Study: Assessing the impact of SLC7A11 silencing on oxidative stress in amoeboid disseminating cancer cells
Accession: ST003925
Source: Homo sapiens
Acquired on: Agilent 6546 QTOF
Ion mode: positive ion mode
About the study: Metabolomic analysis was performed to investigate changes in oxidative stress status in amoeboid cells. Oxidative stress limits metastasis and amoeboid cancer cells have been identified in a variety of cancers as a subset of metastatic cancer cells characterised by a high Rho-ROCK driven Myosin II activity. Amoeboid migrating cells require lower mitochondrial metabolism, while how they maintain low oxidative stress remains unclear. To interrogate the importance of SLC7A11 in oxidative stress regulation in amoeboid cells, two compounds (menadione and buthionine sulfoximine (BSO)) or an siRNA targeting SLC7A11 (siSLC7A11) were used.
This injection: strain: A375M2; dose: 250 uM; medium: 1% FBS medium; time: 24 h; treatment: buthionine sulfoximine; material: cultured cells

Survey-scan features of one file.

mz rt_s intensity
856.495 1119 1.1e4
842.471 1119 5.6e3
798.944 1119 5.4e3
252.239 1119 5.0e3
820.956 1119 4.9e3
789.489 1119 4.5e3
147.080 1119 4.3e3
568.334 1119 4.2e3
790.456 1120 2.2e4
184.205 1120 1.1e4
832.506 1120 1.0e4
755.419 1120 4.5e3
791.960 1120 4.3e3
746.430 1121 2.5e4
787.978 1121 1.9e4
764.501 1121 4.6e3
451.229 1121 4.4e3
765.965 1122 2.2e4
763.488 1122 1.4e4
353.134 1122 9.4e3
851.545 1122 6.2e3
820.456 1122 5.7e3
688.378 1122 5.6e3
729.927 1122 4.6e3
725.921 1122 4.4e3
572.369 1122 4.4e3
768.444 1123 2.3e4
719.462 1123 1.7e4
807.516 1123 1.1e4
599.235 1123 7.9e3
577.253 1123 6.6e3
267.194 1123 5.3e3
724.446 1123 4.2e3
677.914 1124 1.8e4
675.435 1124 1.2e4
769.445 1124 1.0e4
227.199 1124 9.9e3
754.416 1124 7.0e3
359.239 1124 5.9e3
289.176 1124 4.7e3
354.283 1124 4.5e3
746.932 1125 2.2e4
572.449 1125 1.2e4
776.930 1125 6.3e3
745.455 1125 5.1e3
457.219 1125 5.1e3
737.497 1125 4.2e3
743.953 1126 2.5e4
721.940 1126 2.1e4
788.480 1126 1.4e4
697.448 1126 1.3e4
776.429 1126 8.0e3
700.930 1126 7.5e3
770.845 1126 5.0e3
429.376 1126 4.3e3
653.422 1127 8.4e3
437.236 1127 7.1e3
609.398 1127 4.9e3
631.412 1127 4.8e3
710.897 1127 4.8e3
332.343 1127 4.6e3
666.367 1127 4.4e3
109.100 1127 4.3e3
634.873 1127 4.2e3
741.475 1128 1.5e4
658.880 1128 1.2e4
322.178 1128 1.0e4
388.387 1128 7.5e3
690.495 1128 4.9e3
656.903 1128 4.7e3
702.859 1128 4.2e3
205.157 1129 2.3e4
719.963 1129 1.2e4
732.404 1129 8.2e3
769.454 1129 6.8e3
534.416 1129 6.5e3
498.898 1129 4.2e3
323.181 1129 4.1e3
680.893 1130 1.7e4
744.955 1130 9.9e3
710.892 1130 6.2e3
1337.792 1130 4.9e3
701.429 1130 4.6e3
929.674 1130 4.3e3
722.942 1131 8.8e3
675.936 1131 7.6e3
678.916 1131 7.1e3
104.106 1131 6.5e3
646.470 1131 6.3e3
523.597 1131 6.0e3
255.192 1131 4.5e3
1244.782 1131 4.1e3
699.927 1132 2.1e4
226.950 1132 1.4e4
358.364 1132 7.3e3
631.407 1132 4.7e3
658.378 1133 1.4e4
697.950 1133 1.0e4
381.144 1133 9.2e3
913.525 1133 7.3e3
